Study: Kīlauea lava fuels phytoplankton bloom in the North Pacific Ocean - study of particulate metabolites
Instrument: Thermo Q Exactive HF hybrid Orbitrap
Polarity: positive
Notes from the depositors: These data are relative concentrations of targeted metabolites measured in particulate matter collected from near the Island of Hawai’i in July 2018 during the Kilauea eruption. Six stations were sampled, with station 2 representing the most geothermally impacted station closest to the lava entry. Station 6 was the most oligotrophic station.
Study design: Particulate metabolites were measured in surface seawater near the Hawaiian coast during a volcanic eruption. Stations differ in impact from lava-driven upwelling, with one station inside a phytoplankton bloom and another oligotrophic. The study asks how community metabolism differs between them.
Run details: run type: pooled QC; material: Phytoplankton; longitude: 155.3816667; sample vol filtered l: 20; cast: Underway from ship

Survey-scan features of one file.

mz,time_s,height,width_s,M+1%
375.0376,63,5.1e4,9,-
296.9655,63,4.3e4,3,-
235.1693,63,4.3e4,3,-
153.0407,63,3.1e5,1,-
171.0628,63,5.3e4,8,-
233.0785,63,5.0e4,3,-
125.9644,63,4.1e4,13,-
95.5460,63,4.0e4,2,-
240.1806,63,3.1e5,2,-
212.1493,63,1.4e5,2,-
169.0687,63,6.8e4,1,-
167.0700,63,5.1e4,4,-
236.9853,64,1.3e5,93,-
187.0941,64,6.7e4,3,-
186.1853,64,4.6e4,3,-
176.9521,64,4.3e4,3,-
182.1037,64,8.6e5,2,7
138.0429,64,3.4e5,2,-
146.1540,64,1.9e5,3,-
119.0356,64,9.5e4,4,-
181.1223,64,8.8e4,129,-
323.1216,64,6.7e4,2,-
181.0097,64,6.0e4,2,-
210.9057,64,5.6e4,3,-
131.5336,64,3.9e4,2,-
157.0836,64,4.0e5,5,-
231.0840,64,2.2e5,3,-
199.1806,64,1.5e5,3,-
184.0466,64,8.8e4,2,-
110.0353,64,7.8e4,2,-
234.1159,64,6.6e4,2,-
190.0336,64,6.5e4,2,-
131.0704,64,3.7e4,3,-
127.0504,65,1.7e5,2,-
121.0651,65,1.2e5,3,-
277.1259,65,9.6e4,3,-
209.1536,65,8.9e4,49,-
257.1860,65,7.5e4,2,-
212.0230,65,6.2e4,3,-
209.1020,65,5.2e4,2,-
179.1067,65,4.5e4,6,-
171.9595,65,4.3e4,2,-
201.0733,65,4.2e4,4,-
276.9080,65,3.9e4,2,-
219.1339,65,2.6e5,4,-
101.0714,65,4.9e4,16,-
296.9708,65,3.9e4,2,-
181.1273,65,3.7e5,2,-
166.0724,65,1.4e5,3,-
144.1383,65,9.0e4,26,-
145.9855,65,4.8e4,5,-
284.0990,66,7.4e5,2,11
152.0567,66,7.4e5,3,-
343.1501,66,3.5e5,3,14
289.0841,66,2.9e5,2,-
157.0419,66,1.7e5,2,-
306.0810,66,1.6e5,2,-
294.1813,66,1.5e5,3,-
263.1497,66,1.1e5,3,-
225.0870,66,8.0e4,2,-
97.0401,66,4.4e4,168,-
200.0075,66,3.8e4,2,-
186.0386,66,1.7e5,2,-
257.6079,66,1.7e5,4,-
112.0509,66,1.2e5,2,-
217.1546,66,8.9e4,4,-
241.1045,66,7.4e4,8,-
124.5917,66,4.3e4,1,-
149.1325,66,4.1e4,2,-
200.1466,66,3.4e4,4,-
386.7193,66,1.3e5,3,-
276.1079,66,9.0e4,3,-
111.0556,66,3.9e4,12,-
246.1448,67,1.4e5,4,-
220.9345,67,1.0e5,27,-
138.0550,67,7.6e4,20,-
253.1182,67,6.7e4,2,-
514.2091,67,4.7e4,2,-
211.1694,67,3.9e4,7,-
109.0922,67,8.0e4,2,-
161.0057,67,3.6e4,6,-
127.1249,67,2.9e5,2,-
173.1302,67,2.8e5,2,-
224.1280,68,6.2e4,2,-
102.5328,68,5.5e4,12,-
167.0688,68,5.0e4,13,-
131.0492,68,5.0e4,2,-
167.9673,68,3.5e4,2,-
103.0546,68,3.0e5,3,-
189.1234,68,1.9e5,4,-
99.0140,68,1.0e5,3,-
107.0495,68,7.5e4,5,-
244.9468,68,3.5e4,5,-
137.0961,68,9.7e4,47,-
360.2129,68,5.1e4,1,-
169.0088,68,3.4e4,2,-
141.9834,69,6.0e4,2,-
147.0805,69,6.0e4,15,-
247.1289,69,5.6e4,4,-
217.1073,69,3.4e4,7,-
181.0260,69,8.2e4,2,-
200.9911,69,5.1e4,4,-
297.8976,69,4.9e4,34,-
170.4692,69,4.6e4,2,-
220.1180,69,4.6e4,2,-
223.0940,69,1.5e5,9,-
165.0910,69,1.4e5,9,-
123.0806,69,1.1e5,64,-
185.1173,69,7.9e4,35,-
135.0805,69,7.0e4,52,-
179.1066,69,5.3e4,64,-
230.0594,69,4.5e4,1,-
293.9996,69,4.0e4,4,-
172.1525,69,3.5e4,2,-
162.0774,70,2.4e5,3,-
171.1015,70,1.2e5,9,-
169.9976,70,6.1e4,76,-
367.1500,70,5.5e4,2,-
119.0858,70,1.2e5,17,-
99.0141,70,1.0e5,2,-
307.1264,70,9.3e4,3,-
246.1701,70,9.2e4,13,-
170.9577,70,8.1e4,151,-
200.9912,70,4.7e4,4,-
262.9128,70,4.4e4,20,-
183.1016,70,1.7e5,13,-
226.0532,70,1.6e5,236,-
94.5472,70,1.2e5,11,-
204.9668,70,7.1e4,149,-
287.1714,70,7.0e4,3,-
166.9431,70,6.2e4,56,-
233.9595,70,5.0e4,23,-
309.9391,70,4.2e4,9,-
203.1391,71,3.6e5,4,12
200.1645,71,7.7e4,4,-
382.8373,71,4.0e4,6,-
177.9482,71,3.7e4,7,-
249.1850,71,3.7e4,5,-
260.1605,71,3.0e5,5,12
165.0911,71,1.2e5,13,-
141.9833,71,7.0e4,2,-
107.9508,71,4.7e4,19,-
98.0140,71,4.5e4,5,-
230.0846,71,4.3e4,4,-
313.1758,71,1.4e5,4,-
171.1015,72,9.8e4,4,-
195.1016,72,6.4e4,6,-
268.1544,72,3.6e4,4,-
233.1496,72,2.1e5,4,-
148.9770,72,6.6e5,158,-
125.9612,72,4.9e4,24,-
176.9274,72,3.6e4,5,-
182.0673,73,6.3e5,3,-
156.1020,73,7.3e4,5,-
180.0516,73,6.1e4,2,-
198.0622,73,4.5e4,2,-
204.0493,73,4.5e4,1,-
117.9548,73,4.1e4,11,-
96.9614,73,4.1e4,93,-
180.1594,73,1.1e5,2,-
117.0913,73,7.7e4,3,-
152.1282,73,5.4e4,2,-
294.1448,73,5.2e4,3,-
151.9786,73,3.8e4,5,-
178.0580,73,3.8e4,7,-
213.2830,73,3.8e4,3,-
121.0283,73,3.4e4,5,-
185.9420,73,3.4e4,3,-
322.1875,73,1.2e5,3,-
141.9832,73,7.1e4,4,-
97.0081,74,7.0e4,134,-
275.0751,74,5.6e4,2,-
347.1927,74,3.6e4,5,-
269.1133,74,1.0e5,4,-
297.1922,74,7.3e4,3,-
235.0998,74,5.0e4,2,-
135.9454,74,4.2e4,10,-
167.0702,74,6.1e4,14,-
213.9694,75,6.8e4,30,-
141.0544,75,6.4e4,71,-
179.9812,75,4.1e4,9,-
238.0674,75,3.7e4,8,-
120.9811,75,1.6e5,156,-
155.0702,75,8.9e4,96,-
147.9897,75,6.3e4,168,-
290.1711,75,6.0e4,3,-
139.9633,75,4.8e4,136,-
173.0809,75,4.2e4,5,-
238.1437,75,3.9e4,1,-
195.9588,75,1.3e5,53,-
239.1027,75,9.7e4,4,-
592.2043,75,5.5e4,2,-
159.9619,75,4.6e4,52,-
359.2290,75,4.5e4,4,-
137.0598,76,1.0e5,95,-
313.2235,76,7.6e4,3,-
111.5222,76,3.6e4,8,-
212.0777,76,3.6e4,7,-
296.6057,76,3.6e5,3,24
400.7225,76,2.0e5,3,28
195.1016,76,6.6e4,3,-
243.1340,76,5.8e4,9,-
306.0907,76,5.1e4,2,-
172.9963,76,4.7e4,13,-
301.1151,76,4.0e4,3,-
224.1000,76,3.7e4,3,-
170.4693,76,3.5e4,3,-
255.2318,76,3.4e4,6,-
171.1015,76,9.6e4,2,-
141.9834,76,6.0e4,3,-
261.1446,77,6.0e5,5,-
124.0413,77,3.9e5,7,-
97.9692,77,4.0e4,8,-
148.5225,77,3.5e4,2,-
265.1217,77,3.6e4,2,-
197.1222,77,3.4e4,2,-
183.1016,77,1.1e5,26,-
262.1479,77,7.1e4,5,-
388.2192,77,6.1e4,4,-
173.9594,77,5.5e4,23,-
200.9911,77,4.8e4,10,-
199.1328,77,4.5e4,103,-
149.0961,77,4.1e4,102,-
110.5220,78,1.7e5,5,-
135.9651,78,4.3e4,139,-
261.1310,78,5.2e5,3,13
256.1755,78,4.9e5,2,11
149.1325,78,4.9e4,46,-
284.2068,79,2.8e5,3,12
253.1183,79,1.5e5,3,-
99.0141,79,1.2e5,13,-
171.1015,79,1.1e5,10,-
159.9649,79,5.9e4,102,-
158.0812,79,3.6e4,2,-
260.1132,79,3.4e4,1,-
201.1098,79,8.5e4,5,-
92.5228,79,6.0e4,29,-
139.0390,79,4.0e4,21,-
141.9833,79,6.5e4,5,-
411.7091,79,4.1e4,2,-
114.0553,79,3.9e4,19,-
268.1041,80,2.4e5,3,-
194.1288,80,1.9e5,2,-
223.1076,80,5.3e4,1,-
331.1977,80,4.5e4,4,-
310.1398,80,1.1e5,3,-
275.1101,80,9.5e4,2,-
283.1291,80,9.0e4,3,-
253.1282,80,7.5e4,3,-
290.0859,80,4.8e4,2,-
274.1761,80,4.6e4,3,-
188.1281,80,4.0e4,63,-
110.5220,80,1.8e5,2,-
270.1549,80,5.1e4,3,-
181.0848,80,4.0e4,12,-
316.1968,81,6.7e4,4,-
201.1469,81,3.5e4,2,-
298.0421,81,4.3e4,10,-
172.9962,81,4.0e4,5,-
249.1850,81,3.4e4,6,-
292.1523,82,9.5e4,2,-
150.0852,82,7.5e4,3,-
125.0711,82,5.5e4,10,-
268.1543,82,4.0e4,24,-
127.0504,82,2.5e5,2,-
232.1544,82,1.2e5,5,-
178.0862,82,7.6e4,2,-
265.0796,82,6.8e4,2,-
361.2082,82,4.1e4,2,-
137.9982,82,3.9e4,3,-
292.8854,82,3.7e4,3,-
255.2319,82,3.4e4,7,-
124.0414,83,3.7e5,4,-
208.1332,83,6.9e4,4,-
195.1016,83,6.2e4,10,-
304.1867,83,4.4e4,4,-
172.1525,83,3.7e4,15,-
229.1548,83,7.0e4,5,-
252.1595,83,3.4e4,2,-
293.1052,83,3.3e4,1,-
105.0703,84,1.1e5,3,-
237.1233,84,7.4e4,3,-
154.0362,84,3.8e4,15,-
217.9538,84,3.5e4,4,-
272.9615,84,4.1e4,16,-
345.2021,85,6.5e4,5,-
239.1754,85,3.1e5,3,17
359.1815,85,8.5e4,4,-
128.0708,85,3.7e4,15,-
311.1238,85,1.3e5,4,-
178.0723,85,6.1e4,4,-
117.1025,85,5.0e4,5,-
103.0507,85,3.7e4,17,-
111.0920,85,3.7e4,16,-
183.0338,86,3.5e4,16,-
332.1817,86,3.4e4,5,-
311.2078,86,5.1e4,3,-
124.0413,86,3.5e5,10,-
248.1699,87,6.1e4,8,-
100.0332,87,3.4e4,6,-
425.7121,87,6.8e4,2,-
200.9910,87,6.5e4,4,-
332.2180,87,3.7e4,2,-
124.0871,87,1.1e5,14,-
130.0653,87,3.5e4,6,-
226.1438,88,3.9e4,3,-
246.0366,88,2.1e5,2,-
247.1666,88,4.0e5,11,-
171.1015,88,9.8e4,5,-
230.0594,88,9.0e4,3,-
99.0141,89,1.1e5,5,-
142.0863,89,4.7e4,5,-
241.1183,89,1.4e5,3,-
403.1211,89,5.9e4,3,-
173.0809,89,3.5e4,10,-
229.1548,90,7.8e4,4,-
137.0268,90,3.5e4,2,-
170.0812,91,5.3e4,3,-
217.9538,91,3.5e4,6,-
164.1008,91,3.6e4,2,-
148.5225,91,3.6e4,5,-
253.1183,91,2.3e5,3,-
181.1273,91,2.1e5,3,-
102.1281,91,1.8e5,10,-
222.5826,91,6.1e4,14,-
172.9962,91,3.7e4,11,-
288.9191,91,3.5e4,2,-
213.1487,91,3.4e4,8,-
248.1315,92,7.8e4,4,-
181.0716,92,5.5e4,6,-
117.9548,92,4.0e4,188,-
354.0887,92,3.4e4,5,-
178.0579,92,3.4e4,22,-
186.1853,92,6.2e4,22,-
112.0760,92,5.5e4,63,-
180.5745,92,4.9e4,20,-
208.5750,92,4.6e4,12,-
127.0391,92,4.5e4,42,-
180.1362,92,3.7e4,3,-
176.5537,92,4.0e5,20,-
159.0304,92,1.5e5,32,-
160.0228,92,1.1e5,20,-
184.5399,92,9.7e4,4,-
316.0527,92,7.4e4,17,-
111.5222,92,5.1e4,30,-
189.0596,92,4.9e4,10,-
315.0953,92,4.5e4,27,-
187.1263,92,4.4e4,8,-
152.0416,92,4.3e4,18,-
198.1853,92,3.9e4,18,-
127.9669,92,3.4e4,13,-
174.9765,92,3.4e4,26,-
239.1278,92,3.3e4,6,-
259.1475,93,5.9e5,110,13
354.0332,93,9.0e4,17,-
159.0110,93,6.6e4,33,-
172.1525,93,5.7e4,22,-
274.1219,93,4.4e4,32,-
146.0386,93,4.0e4,15,-
212.0776,93,3.4e4,3,-
238.0674,93,3.4e4,4,-
223.0965,93,2.1e5,159,18
279.1591,93,1.2e5,55,-
195.1016,93,7.4e4,20,-
213.2830,93,6.1e4,8,-
161.0961,93,5.3e4,89,-
125.9644,93,3.5e4,22,-
292.8853,93,3.4e4,14,-
286.1279,93,9.6e4,5,-
141.9834,93,7.0e4,15,-
151.0614,93,6.7e4,2,-
120.0810,93,5.7e4,7,-
200.9911,93,4.7e4,6,-
207.9854,93,4.4e4,25,-
228.2322,93,4.0e4,7,-
185.0420,93,3.6e4,6,-
219.0474,94,4.8e5,154,-
223.1076,94,1.8e5,3,-
170.0270,94,1.1e5,186,-
255.0110,94,9.6e4,15,-
248.0507,94,8.9e4,166,-
228.1051,94,8.8e4,31,-
298.0420,94,5.7e4,21,-
233.1120,94,4.9e4,7,-
252.0455,94,4.5e4,21,-
230.0847,94,4.4e4,100,-
319.0536,94,3.5e4,6,-
280.1291,94,8.7e4,3,-
149.1173,94,4.0e4,5,-
217.9537,94,3.6e4,7,-
294.1792,94,1.3e5,3,32
121.0274,94,3.6e4,53,-
177.0910,94,3.4e4,8,-
196.5497,95,3.4e4,5,-
99.0141,95,1.3e5,14,-
141.9832,95,7.0e4,2,-
211.1694,95,3.5e4,34,-
403.7115,95,9.7e4,3,35
185.1172,95,7.7e4,15,-
167.0702,95,5.6e4,11,-
